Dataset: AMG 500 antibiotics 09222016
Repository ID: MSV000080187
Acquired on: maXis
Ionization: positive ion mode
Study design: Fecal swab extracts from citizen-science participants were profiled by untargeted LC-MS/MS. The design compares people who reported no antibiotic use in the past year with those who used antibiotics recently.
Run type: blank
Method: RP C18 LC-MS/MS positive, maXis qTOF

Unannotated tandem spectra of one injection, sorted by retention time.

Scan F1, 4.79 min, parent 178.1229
n	m/z	intensidad
1	91.0512	19
2	97.9905	13
3	119.0470	13
4	127.9809	11
5	155.9724	12
6	178.1245	100

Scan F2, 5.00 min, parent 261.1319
n	m/z	intensidad
1	88.0451	6
2	98.0724	7
3	155.1405	7
4	213.9747	6
5	240.8817	3
6	243.8899	8
7	259.1129	15
8	261.1320	100

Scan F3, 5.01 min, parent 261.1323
n	m/z	intensidad
1	213.9717	5
2	259.1075	6
3	261.1289	100

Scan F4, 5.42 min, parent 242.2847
n	m/z	intensidad
1	113.1299	4
2	197.0737	7
3	232.8724	5
4	242.2882	100

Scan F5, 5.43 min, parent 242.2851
n	m/z	intensidad
1	85.1006	13
2	242.2862	100

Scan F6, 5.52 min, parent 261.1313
n	m/z	intensidad
1	119.0813	4
2	135.1195	7
3	215.0952	6
4	259.1118	9
5	261.1338	100

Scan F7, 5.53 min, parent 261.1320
n	m/z	intensidad
1	171.9002	10
2	198.1827	9
3	238.8802	6
4	259.1115	6
5	261.1333	100

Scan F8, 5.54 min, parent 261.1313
n	m/z	intensidad
1	81.0713	7
2	187.1539	12
3	203.1786	7
4	259.1169	10
5	259.1811	6
6	261.1313	100

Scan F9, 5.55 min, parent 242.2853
n	m/z	intensidad
1	85.1015	13
2	113.1346	5
3	123.0240	7
4	242.2867	100

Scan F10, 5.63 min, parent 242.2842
n	m/z	intensidad
1	85.0898	8
2	85.1031	5
3	99.1186	7
4	133.1020	10
5	136.0441	4
6	157.0856	4
7	242.2863	100

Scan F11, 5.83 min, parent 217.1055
n	m/z	intensidad
1	81.0694	11
2	217.1059	100

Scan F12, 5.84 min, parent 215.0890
n	m/z	intensidad
1	214.2215	10
2	215.0896	100

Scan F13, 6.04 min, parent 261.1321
n	m/z	intensidad
1	188.0447	5
2	222.9210	5
3	259.1123	11
4	259.1534	2
5	261.1313	100

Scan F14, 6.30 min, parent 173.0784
n	m/z	intensidad
1	87.0424	14
2	173.0790	100

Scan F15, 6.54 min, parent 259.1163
n	m/z	intensidad
1	83.0863	8
2	85.1004	6
3	104.0778	7
4	107.0835	8
5	113.0937	6
6	117.0897	3
7	121.1016	4
8	207.8799	6
9	212.0414	6
10	216.1934	8
11	220.1960	7
12	230.2495	5
13	257.2482	12
14	259.1149	100

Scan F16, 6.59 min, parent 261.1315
n	m/z	intensidad
1	95.0887	7
2	140.1100	7
3	194.1569	10
4	259.1156	20
5	261.1343	100

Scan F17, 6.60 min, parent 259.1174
n	m/z	intensidad
1	83.0855	13
2	85.1030	10
3	107.0826	9
4	131.1043	5
5	177.1149	9
6	249.9031	6
7	252.9478	7
8	257.2672	10
9	259.1174	100

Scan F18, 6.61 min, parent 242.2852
n	m/z	intensidad
1	85.0983	6
2	85.1101	6
3	171.1376	7
4	179.1828	5
5	242.2866	100

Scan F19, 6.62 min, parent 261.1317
n	m/z	intensidad
1	105.0803	5
2	134.0804	8
3	259.1157	14
4	261.1314	100

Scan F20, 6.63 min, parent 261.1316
n	m/z	intensidad
1	226.8944	8
2	259.1071	26
3	261.1303	100

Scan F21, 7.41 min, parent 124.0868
n	m/z	intensidad
1	83.0577	10
2	124.0870	100

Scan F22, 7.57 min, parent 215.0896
n	m/z	intensidad
1	109.0982	5
2	121.0268	10
3	179.1436	8
4	197.1639	11
5	215.0884	100

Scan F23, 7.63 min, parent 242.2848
n	m/z	intensidad
1	76.0750	4
2	85.1002	17
3	170.0828	6
4	242.2866	100

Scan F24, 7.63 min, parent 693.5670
n	m/z	intensidad
1	81.0294	1
2	97.1028	1
3	101.0973	1
4	134.1050	2
5	136.1206	1
6	230.1394	1
7	283.2666	3
8	299.2541	2
9	309.2810	3
10	313.2686	2
11	346.2190	1
12	366.1454	2
13	368.2944	2
14	466.8155	2
15	552.5416	2
16	584.0654	2
17	626.5333	2
18	663.7322	1
19	679.5445	2
20	691.4550	2
21	691.6426	1
22	693.5630	100

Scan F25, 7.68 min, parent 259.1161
n	m/z	intensidad
1	160.9071	5
2	189.8594	5
3	259.1160	100

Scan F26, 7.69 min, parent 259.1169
n	m/z	intensidad
1	162.9956	10
2	200.8634	7
3	202.0441	5
4	257.2742	7
5	259.1152	100

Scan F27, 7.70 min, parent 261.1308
n	m/z	intensidad
1	159.1189	4
2	197.8773	7
3	257.7148	8
4	259.1129	14
5	261.1320	100

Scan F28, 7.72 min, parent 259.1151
n	m/z	intensidad
1	200.2025	6
2	216.1108	5
3	221.1902	8
4	230.2020	8
5	255.7648	6
6	257.0952	4
7	259.1142	100

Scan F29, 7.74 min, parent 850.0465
n	m/z	intensidad
1	117.0884	6
2	146.1115	3
3	176.1441	4
4	177.1450	3
5	177.1666	3
6	182.9667	4
7	210.9453	3
8	245.9400	9
9	253.2021	3
10	254.9687	6
11	283.2635	100
12	284.2669	13
13	311.2957	87
14	312.2953	16
15	317.7377	4
16	343.2333	3
17	506.5114	3
18	569.4027	6
19	675.9772	9
20	808.0003	58
21	808.9991	12
22	850.0563	5

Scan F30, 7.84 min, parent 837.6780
n	m/z	intensidad
1	121.1031	2
2	135.1213	1
3	175.1222	1
4	204.1235	1
5	227.1735	1
6	283.2614	4
7	284.2668	16
8	285.2696	5
9	299.2548	1
10	310.3080	1
11	311.2962	11
12	312.2994	14
13	313.3025	8
14	532.8750	1
15	603.7351	1
16	737.5227	2
17	833.7438	1
18	834.7401	2
19	835.5981	2
20	835.6998	1
21	836.0525	2
22	837.6799	100

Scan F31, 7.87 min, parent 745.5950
n	m/z	intensidad
1	79.9520	2
2	87.0452	3
3	117.0913	3
4	118.0948	2
5	123.1219	3
6	124.0164	2
7	159.1156	3
8	161.1319	3
9	176.1373	2
10	189.0912	2
11	239.2502	4
12	284.2687	2
13	310.2796	3
14	311.2929	4
15	312.2991	3
16	345.1776	2
17	360.2355	2
18	383.2956	3
19	578.4321	2
20	580.2526	2
21	743.1563	3
22	745.5943	100

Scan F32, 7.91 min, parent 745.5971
n	m/z	intensidad
1	79.0645	1
2	87.0434	3
3	88.0461	1
4	99.0794	2
5	117.0889	3
6	207.0303	1
7	213.1268	1
8	233.1768	1
9	269.2733	1
10	309.2861	2
11	311.2989	1
12	312.3030	2
13	350.3573	1
14	356.7497	2
15	369.8713	1
16	579.2685	1
17	603.5402	3
18	625.5411	1
19	680.4541	1
20	701.5049	1
21	743.4927	1
22	745.5977	100

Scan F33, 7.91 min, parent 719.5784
n	m/z	intensidad
1	81.0685	5
2	83.0806	2
3	117.0905	6
4	134.1043	2
5	137.1334	3
6	156.0978	3
7	173.1593	2
8	188.1527	2
9	197.0785	3
10	233.1708	3
11	284.2616	2
12	309.2792	20
13	310.2820	3
14	313.2679	2
15	331.2609	2
16	380.9294	2
17	398.8369	2
18	427.3083	2
19	446.8173	2
20	455.7047	2
21	475.2990	3
22	719.5789	100

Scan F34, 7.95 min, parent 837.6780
n	m/z	intensidad
1	101.0939	3
2	108.0872	3
3	117.0901	12
4	129.0440	2
5	166.1043	2
6	173.1556	2
7	175.1344	2
8	283.2653	37
9	284.2668	37
10	285.0853	2
11	285.2710	14
12	286.2697	2
13	311.2938	36
14	312.2984	42
15	313.2997	17
16	314.3049	4
17	443.2118	2
18	675.9785	2
19	833.7255	2
20	833.8059	2
21	836.0291	2
22	837.6785	100

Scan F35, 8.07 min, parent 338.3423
n	m/z	intensidad
1	86.0614	10
2	97.0988	23
3	123.1181	14
4	128.1107	11
5	142.1273	15
6	177.1680	10
7	181.0922	8
8	184.1724	9
9	198.1017	6
10	212.1971	10
11	221.2284	8
12	240.2343	23
13	247.2436	8
14	268.2612	14
15	275.0423	13
16	279.1168	8
17	290.2076	6
18	297.1607	8
19	303.3164	25
20	320.3328	11
21	321.3189	36
22	338.3378	100

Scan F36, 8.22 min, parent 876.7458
n	m/z	intensidad
1	108.0860	5
2	117.0903	19
3	175.1370	10
4	233.1729	5
5	283.2628	19
6	284.2652	4
7	309.2781	20
8	311.2968	36
9	432.1946	4
10	462.2340	4
11	506.2357	3
12	533.2686	4
13	534.2562	8
14	593.2742	7
15	594.2725	8
16	872.5793	9
17	872.6569	6
18	873.5781	10
19	873.6633	4
20	874.5879	7
21	874.7309	10
22	876.7551	100

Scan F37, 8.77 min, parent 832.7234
n	m/z	intensidad
1	81.0318	5
2	83.0849	4
3	87.0467	4
4	101.0956	6
5	108.0848	4
6	117.0904	13
7	155.1040	3
8	175.1357	23
9	186.1276	4
10	195.8050	3
11	203.1263	4
12	206.1358	3
13	212.1297	3
14	215.1666	5
15	233.1767	5
16	283.2652	26
17	284.2670	9
18	309.2790	6
19	311.2977	18
20	311.9549	4
21	312.2993	5
22	832.7275	100

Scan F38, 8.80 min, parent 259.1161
n	m/z	intensidad
1	199.2015	9
2	243.1594	10
3	257.2359	8
4	259.1167	100

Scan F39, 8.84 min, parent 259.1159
n	m/z	intensidad
1	198.1830	10
2	212.1199	10
3	214.0898	8
4	257.3152	10
5	259.1147	100

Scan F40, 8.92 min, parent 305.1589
n	m/z	intensidad
1	138.0420	6
2	151.1134	8
3	165.1629	6
4	171.1396	7
5	173.1314	7
6	180.1546	10
7	200.1657	5
8	210.1190	10
9	244.0911	5
10	303.1485	37
11	305.1558	100

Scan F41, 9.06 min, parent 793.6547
n	m/z	intensidad
1	143.0471	1
2	152.0987	1
3	157.1195	1
4	175.1330	3
5	176.1404	2
6	193.1530	1
7	202.1121	2
8	233.1713	2
9	244.1854	1
10	283.2637	3
11	293.1628	2
12	309.2223	1
13	309.2815	1
14	311.2874	3
15	345.7005	2
16	506.5185	1
17	611.4088	2
18	737.4263	2
19	778.2732	1
20	790.5834	1
21	791.6400	2
22	793.6523	100

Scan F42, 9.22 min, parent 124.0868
n	m/z	intensidad
1	83.0572	19
2	124.0877	100

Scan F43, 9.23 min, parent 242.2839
n	m/z	intensidad
1	227.0912	12
2	242.2858	100

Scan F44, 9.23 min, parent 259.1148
n	m/z	intensidad
1	174.1279	12
2	216.1181	9
3	230.2592	16
4	240.2345	9
5	257.3159	14
6	259.1178	100

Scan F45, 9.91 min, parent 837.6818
n	m/z	intensidad
1	294.8334	1
2	311.3012	2
3	312.2959	2
4	313.2884	1
5	833.7281	1
6	834.7401	1
7	835.7478	1
8	837.6811	100

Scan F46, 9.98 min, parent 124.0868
n	m/z	intensidad
1	123.0545	10
2	123.0897	13
3	123.8225	4
4	124.0863	100
5	124.2786	5

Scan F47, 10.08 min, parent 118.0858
n	m/z	intensidad
1	98.8793	9
2	118.0864	100

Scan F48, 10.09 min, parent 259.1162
n	m/z	intensidad
1	111.0425	5
2	200.1210	9
3	202.1332	11
4	207.9416	13
5	231.2536	17
6	240.2569	16
7	259.1128	100

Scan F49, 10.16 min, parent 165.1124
n	m/z	intensidad
1	83.0591	18
2	97.0838	7
3	108.0722	21
4	116.0524	16
5	124.0819	11
6	148.0444	14
7	148.0886	47
8	150.0808	14
9	165.1104	100

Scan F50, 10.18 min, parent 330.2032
n	m/z	intensidad
1	83.0571	13
2	124.0887	77
3	125.0815	9
4	148.0871	9
5	164.8738	7
6	164.8973	7
7	165.1150	23
8	184.8562	7
9	186.0375	7
10	200.8610	10
11	206.1481	13
12	207.1252	100
13	208.1142	14
14	218.8941	9
15	227.2058	12
16	229.1042	13
17	230.1383	14
18	236.1153	10
19	272.1469	7
20	308.8976	7
21	311.2607	7
22	326.9033	9

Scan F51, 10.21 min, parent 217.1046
n	m/z	intensidad
1	97.9899	4
2	135.9278	15
3	147.0753	5
4	157.0212	5
5	210.9225	8
6	215.0916	11
7	217.1051	100

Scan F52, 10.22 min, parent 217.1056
n	m/z	intensidad
1	94.8981	7
2	133.9330	8
3	169.9566	22
4	170.9829	9
5	174.9616	9
6	185.0301	3
7	217.1033	100

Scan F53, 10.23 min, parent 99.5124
n	m/z	intensidad
1	74.9366	5
2	87.0056	11
3	88.0050	8
4	97.0092	100

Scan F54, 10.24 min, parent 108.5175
n	m/z	intensidad
1	85.0079	17
2	86.0045	24
3	97.0078	8
4	98.0162	41
5	106.0139	100

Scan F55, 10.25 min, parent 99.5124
n	m/z	intensidad
1	87.0064	6
2	87.9993	4
3	92.9473	6
4	96.0082	4
5	97.0095	100
6	98.0075	4

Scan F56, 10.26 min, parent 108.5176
n	m/z	intensidad
1	88.0014	30
2	89.0053	33
3	94.0125	37
4	96.0059	21
5	97.0080	45
6	97.9520	25
7	98.0121	100
8	106.0140	21
9	107.0115	21

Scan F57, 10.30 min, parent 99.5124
n	m/z	intensidad
1	78.0016	4
2	87.0038	70
3	88.0047	13
4	89.0021	4
5	92.9479	3
6	96.0092	100
7	97.0096	73
8	98.0074	6

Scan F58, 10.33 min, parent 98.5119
n	m/z	intensidad
1	86.0039	4
2	87.0040	100
3	88.0049	6
4	88.0250	8
5	90.9474	11
6	93.0172	3
7	95.0097	6
8	95.1050	9
9	96.0091	88
10	97.0105	6

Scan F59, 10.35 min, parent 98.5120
n	m/z	intensidad
1	77.9998	13
2	84.9474	3
3	86.0056	18
4	87.0037	88
5	87.0499	3
6	88.0057	19
7	89.0007	11
8	92.9476	8
9	95.0319	12
10	96.0094	100
11	97.0099	18

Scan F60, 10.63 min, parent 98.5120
n	m/z	intensidad
1	74.9523	25
2	78.0011	15
3	86.0024	12
4	87.0036	68
5	87.0757	14
6	88.9538	10
7	90.9470	31
8	96.0093	100
